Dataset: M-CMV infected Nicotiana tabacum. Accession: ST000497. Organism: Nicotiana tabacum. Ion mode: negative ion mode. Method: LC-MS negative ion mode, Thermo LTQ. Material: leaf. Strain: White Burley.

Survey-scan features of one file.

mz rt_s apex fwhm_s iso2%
690.2 332 1.8e3 4 -
420.7 332 1.8e3 9 -
391.4 332 1.7e3 4 -
547.7 332 1.2e3 7 -
668.7 332 2.0e3 6 -
358.5 332 2.0e3 2 -
380.1 332 1.6e3 2 -
852.7 332 1.6e3 7 -
597.5 332 1.5e3 9 -
755.3 332 1.4e3 5 -
629.4 332 9.2e2 4 -
701.2 333 5.0e3 3 -
846.9 333 2.7e3 6 -
703.1 333 1.9e3 5 -
729.0 333 1.6e3 4 -
130.1 333 1.5e3 6 -
610.3 333 1.1e3 3 -
804.7 333 4.9e3 2 -
803.7 333 4.2e3 2 -
601.3 333 4.0e3 2 -
712.0 333 3.7e3 4 -
819.7 333 3.2e3 2 -
818.8 333 2.9e3 2 -
435.5 333 2.9e3 2 -
715.5 333 2.7e3 2 -
826.6 333 2.1e3 7 -
425.5 333 1.9e3 2 -
478.7 333 1.3e3 5 -
918.5 334 3.8e3 3 -
354.3 334 1.7e3 8 -
553.5 334 1.6e3 4 -
944.3 334 1.5e3 6 -
399.2 334 1.5e3 5 -
949.8 334 1.3e3 6 -
665.1 334 1.2e3 3 -
911.5 334 5.0e3 6 -
301.3 334 5.0e3 3 -
797.7 334 3.4e3 4 -
801.7 334 2.8e3 8 -
487.3 334 2.3e3 2 -
392.4 334 2.3e3 4 -
298.4 334 2.0e3 5 -
232.1 334 1.6e3 2 -
402.2 334 1.6e3 6 -
640.9 334 1.1e3 3 -
139.1 334 1.0e3 4 -
423.5 335 5.0e3 14 -
638.8 335 2.9e3 4 -
982.5 335 2.5e3 5 -
144.1 335 2.1e3 3 -
828.7 335 1.9e3 2 -
314.8 335 1.7e3 5 -
821.6 335 1.5e3 15 -
228.5 335 1.2e3 6 -
251.3 335 1.1e3 4 -
356.3 335 1.1e3 3 -
455.5 335 7.1e2 3 -
876.8 335 4.3e3 4 -
637.4 335 3.4e3 8 -
772.8 335 3.2e3 6 -
727.8 335 2.9e3 9 -
757.6 335 2.6e3 4 -
424.5 335 2.4e3 3 -
899.7 335 2.4e3 7 -
781.6 335 2.2e3 13 -
965.7 335 2.1e3 5 -
714.6 335 1.6e3 4 -
538.6 335 1.6e3 25 -
864.8 335 1.5e3 6 -
613.4 335 3.4e3 4 -
726.9 335 3.1e3 3 -
639.6 335 2.5e3 5 -
627.8 335 2.5e3 3 -
604.6 335 2.4e3 4 -
627.0 335 2.1e3 3 -
901.0 335 1.9e3 6 -
106.2 335 1.9e3 5 -
974.5 335 1.5e3 8 -
198.2 335 1.4e3 14 -
851.1 335 1.4e3 4 -
126.1 335 1.3e3 4 -
250.4 335 1.1e3 6 -
200.3 335 1.0e3 4 -
581.6 335 7.7e2 2 -
489.4 336 4.8e3 1 -
889.4 336 3.6e3 3 -
175.1 336 1.4e3 20 -
812.4 336 9.1e2 3 -
651.4 336 3.0e3 4 -
437.6 336 2.4e3 4 -
847.6 336 2.4e3 8 -
983.3 336 2.1e3 7 -
607.4 336 2.0e3 10 -
88.0 336 1.9e3 13 -
642.9 336 1.5e3 4 -
231.2 336 1.2e3 6 -
449.6 336 1.1e3 7 -
372.8 337 4.0e3 8 -
578.0 337 3.6e3 2 -
592.3 337 3.3e3 2 -
457.5 337 1.7e3 5 -
610.7 337 1.6e3 7 -
968.7 337 1.6e3 4 -
891.6 337 1.5e3 3 -
174.1 337 1.1e3 4 -
782.3 337 1.1e3 3 -
341.4 337 2.7e3 6 -
172.4 337 2.6e3 3 -
949.5 337 1.7e3 5 -
978.2 337 1.6e3 7 -
851.8 337 1.4e3 5 -
693.0 337 1.4e3 3 -
211.2 337 1.2e3 4 -
189.1 337 1.2e3 6 -
589.6 337 8.8e2 3 -
695.6 338 3.5e3 7 -
699.6 338 3.0e3 5 -
883.6 338 2.5e3 3 -
300.6 338 1.9e3 6 -
960.7 338 1.8e3 7 -
425.5 338 1.2e3 3 -
453.4 338 7.4e2 6 -
443.5 338 3.2e3 3 -
263.3 338 3.1e3 4 -
635.5 338 2.4e3 3 -
499.0 338 2.0e3 3 -
656.9 338 1.7e3 4 -
905.7 338 1.6e3 3 -
597.6 338 1.3e3 5 -
516.4 338 8.1e2 3 -
805.6 339 4.3e3 6 -
688.7 339 4.2e3 8 -
307.5 339 4.0e3 2 -
862.6 339 3.6e3 2 -
963.4 339 3.0e3 7 -
439.5 339 2.5e3 4 -
535.6 339 1.9e3 4 -
903.8 339 1.4e3 7 -
770.8 339 1.2e3 4 -
573.7 339 7.6e2 4 -
776.8 339 5.1e3 12 -
485.5 339 5.1e3 2 -
688.4 339 4.0e3 5 -
858.7 339 3.2e3 13 -
816.6 339 2.6e3 2 -
807.6 339 2.1e3 8 -
280.4 339 1.9e3 3 -
931.7 339 1.5e3 4 -
326.4 339 1.3e3 5 -
222.2 339 1.2e3 4 -
441.4 339 1.1e3 6 -
959.7 339 9.7e2 4 -
943.5 339 2.4e3 7 -
950.3 339 2.0e3 4 -
705.7 339 1.7e3 5 -
970.5 339 1.6e3 8 -
809.6 339 1.4e3 5 -
667.1 339 1.4e3 4 -
933.6 339 1.4e3 3 -
908.7 340 3.6e3 10 -
814.7 340 3.1e3 16 -
920.8 340 2.0e3 10 -
905.5 340 1.6e3 5 -
890.4 340 1.5e3 3 -
553.5 340 1.3e3 3 -
312.5 340 1.2e3 8 -
861.7 340 4.9e3 5 -
737.0 340 3.6e3 7 -
410.8 340 3.4e3 5 -
921.6 340 3.3e3 13 -
379.1 340 3.2e3 3 -
291.4 340 2.7e3 2 -
964.5 340 2.5e3 6 -
583.5 340 1.3e3 3 -
139.0 340 1.3e3 7 -
313.5 340 1.2e3 7 -
895.4 340 1.2e3 4 -
377.5 340 1.2e3 3 -
416.2 340 1.1e3 3 -
314.5 341 3.8e3 2 -
841.4 341 1.6e3 4 -
355.2 341 1.6e3 6 -
712.7 341 1.4e3 3 -
511.6 341 2.1e3 8 -
693.0 341 1.9e3 2 -
735.7 341 1.9e3 4 -
251.3 341 1.4e3 5 -
535.0 341 1.4e3 3 -
706.7 341 1.1e3 11 -
998.9 341 1.1e3 3 -
594.2 342 5.0e3 3 -
399.1 342 3.0e3 5 -
690.6 342 2.2e3 12 -
691.7 342 1.7e3 11 -
771.6 342 1.7e3 4 -
995.6 342 1.1e3 4 -
422.7 342 8.7e2 2 -
415.4 342 3.2e3 5 -
742.7 342 2.9e3 11 -
821.0 342 2.6e3 3 -
756.5 342 2.4e3 3 -
264.4 342 2.3e3 4 -
949.5 342 1.8e3 2 -
132.2 342 1.8e3 3 -
703.8 342 1.7e3 9 -
988.4 342 1.5e3 4 -
236.3 342 1.3e3 4 -
193.1 342 8.0e2 4 -
885.6 343 4.2e3 5 -
860.8 343 3.4e3 8 -
106.2 343 2.6e3 8 -
489.4 343 2.1e3 3 -
985.1 343 2.1e3 6 -
945.1 343 1.8e3 4 -
394.4 343 1.7e3 4 -
581.5 343 1.3e3 3 -
991.7 343 1.0e3 4 -
649.8 343 2.9e3 8 -
525.5 343 1.6e3 5 -
118.1 343 1.4e3 7 -
986.7 343 1.1e3 4 -
170.2 343 7.2e2 3 -
877.7 343 3.6e3 6 -
836.7 343 2.1e3 6 -
563.7 343 2.0e3 9 -
630.8 343 1.8e3 3 -
853.0 343 1.6e3 3 -
801.8 343 1.6e3 2 -
85.0 343 1.2e3 6 -
480.6 343 1.1e3 3 -
587.7 343 1.1e3 4 -
462.6 343 9.7e2 4 -
651.6 344 5.0e3 3 -
416.5 344 3.9e3 3 -
363.4 344 3.8e3 2 -
662.8 344 3.4e3 4 -
910.9 344 2.8e3 3 -
655.5 344 2.1e3 3 -
656.7 344 1.8e3 3 -
980.9 344 1.2e3 3 -
408.2 344 1.2e3 4 -
433.5 344 4.1e3 3 -
388.7 344 3.0e3 6 -
643.6 344 2.3e3 3 -
200.2 344 2.1e3 6 -
963.8 344 2.1e3 6 -
407.2 344 2.0e3 4 -
871.6 344 1.7e3 6 -
214.3 344 9.6e2 3 -
553.5 344 7.1e2 5 -
233.3 345 3.4e3 5 -
789.0 345 3.0e3 5 -
881.6 345 2.0e3 5 -
972.1 345 1.2e3 7 -
778.4 345 4.8e3 13 -
594.3 345 4.4e3 4 -
602.5 345 2.4e3 3 -
127.0 345 2.1e3 6 -
633.4 345 1.4e3 6 -
120.0 345 1.1e3 10 -
207.1 345 1.1e3 6 -
615.4 346 4.7e3 3 -
730.8 346 4.4e3 5 -
595.4 346 4.0e3 9 -
367.5 346 3.7e3 7 -
853.6 346 3.5e3 2 -
854.9 346 3.5e3 4 -
425.5 346 2.8e3 2 -
752.8 346 2.8e3 4 -
852.7 346 2.6e3 4 -
299.4 346 2.4e3 7 -
597.6 346 2.4e3 3 -
856.8 346 2.4e3 12 -
969.1 346 1.9e3 4 -
643.0 346 1.8e3 6 -
961.5 346 1.7e3 4 -
515.0 346 1.6e3 4 -
757.7 346 1.5e3 3 -
613.6 346 1.4e3 6 -
201.2 346 1.3e3 3 -
130.2 346 1.2e3 8 -
842.5 346 3.9e3 4 -
814.6 346 3.7e3 4 -
352.4 346 3.3e3 4 -
321.0 346 2.5e3 3 -
368.5 346 2.5e3 4 -
407.6 346 2.3e3 5 -
326.5 346 2.0e3 4 -
715.5 346 1.4e3 6 -
806.6 346 1.2e3 3 -
729.7 347 4.6e3 3 -
888.0 347 3.8e3 4 -
687.2 347 3.4e3 3 -
769.6 347 3.4e3 7 -
729.0 347 2.8e3 4 -
807.7 347 2.5e3 3 -
892.7 347 2.0e3 6 -
950.3 347 1.9e3 3 -
308.4 347 1.9e3 3 -
197.2 347 1.3e3 7 -
480.2 347 1.0e3 4 -
635.3 347 4.6e3 3 -
372.7 347 4.6e3 8 -
735.6 347 4.1e3 8 -
850.7 347 3.0e3 6 -
545.5 347 2.9e3 4 -
699.6 347 2.7e3 7 -
956.2 347 2.1e3 5 -
692.7 347 2.0e3 9 -
983.7 347 1.8e3 5 -
970.4 347 1.6e3 5 -
931.8 347 1.3e3 7 -
429.2 347 1.2e3 4 -
694.9 348 4.9e3 4 -
864.5 348 4.1e3 6 -
821.7 348 4.0e3 9 -
733.8 348 3.9e3 6 -
666.5 348 3.8e3 4 -
708.9 348 2.8e3 4 -
768.6 348 2.0e3 10 -
754.4 348 1.7e3 3 -
685.6 348 1.7e3 9 -
493.8 348 1.6e3 4 -
232.2 348 1.4e3 7 -
193.2 348 1.1e3 4 -
396.7 348 3.7e3 6 -
515.3 348 3.1e3 4 -
420.4 348 2.7e3 4 -
431.4 348 2.0e3 4 -
409.5 348 2.0e3 16 -
215.2 348 1.8e3 15 -
682.6 348 1.6e3 4 -
479.5 348 1.6e3 6 -
959.1 348 1.4e3 7 -
946.7 348 8.9e2 5 -
683.1 348 8.7e2 3 -
369.5 348 2.5e3 7 -
678.7 348 2.0e3 6 -
893.0 348 2.0e3 3 -
379.6 348 1.9e3 5 -
429.6 348 1.9e3 2 -
411.4 348 1.8e3 3 -
782.7 348 1.7e3 15 -
365.3 348 1.6e3 6 -
188.2 348 1.2e3 12 -
755.3 349 4.2e3 6 -
243.2 349 3.8e3 2 -
807.3 349 3.2e3 3 -
226.2 349 2.6e3 3 -
865.5 349 2.5e3 7 -
349.4 349 2.3e3 4 -
239.1 349 1.6e3 3 -
432.5 349 1.6e3 3 -
607.0 349 1.5e3 8 -
294.3 349 1.4e3 27 -
519.6 349 5.0e3 31 -
389.1 349 3.9e3 3 -
805.6 349 3.8e3 4 -
887.6 349 3.8e3 3 -
752.5 349 3.2e3 7 -
537.6 349 2.9e3 14 -
985.4 349 2.7e3 4 -
691.5 349 2.7e3 5 -
734.7 349 2.4e3 8 -
391.5 349 2.3e3 6 -
836.8 349 1.9e3 3 -
481.5 349 1.9e3 11 -
596.7 349 1.9e3 3 -
905.7 349 1.8e3 10 -
128.3 349 1.8e3 2 -
608.6 349 1.8e3 5 -
412.1 349 1.8e3 4 -
801.7 349 1.8e3 19 -
523.5 349 1.7e3 4 -
487.5 349 1.5e3 4 -
340.5 349 9.8e2 7 -
406.5 350 4.0e3 7 -
735.2 350 3.7e3 5 -
419.4 350 3.6e3 4 -
381.5 350 3.4e3 6 -
944.6 350 2.9e3 5 -
651.0 350 2.4e3 6 -
507.5 350 2.1e3 17 -
771.0 350 2.0e3 3 -
505.7 350 2.0e3 2 -
550.6 350 2.0e3 5 -
535.4 350 1.8e3 5 -
610.6 350 1.7e3 3 -
292.3 350 9.0e2 6 -
480.6 350 9.0e2 2 -
426.4 350 8.2e2 3 -
869.7 350 3.7e3 9 -
385.2 350 2.8e3 5 -
612.8 350 2.8e3 3 -
867.6 350 1.9e3 6 -
428.8 350 1.8e3 4 -
144.1 350 1.2e3 3 -
732.7 351 4.7e3 8 -
360.5 351 4.1e3 12 -
829.0 351 4.0e3 5 -
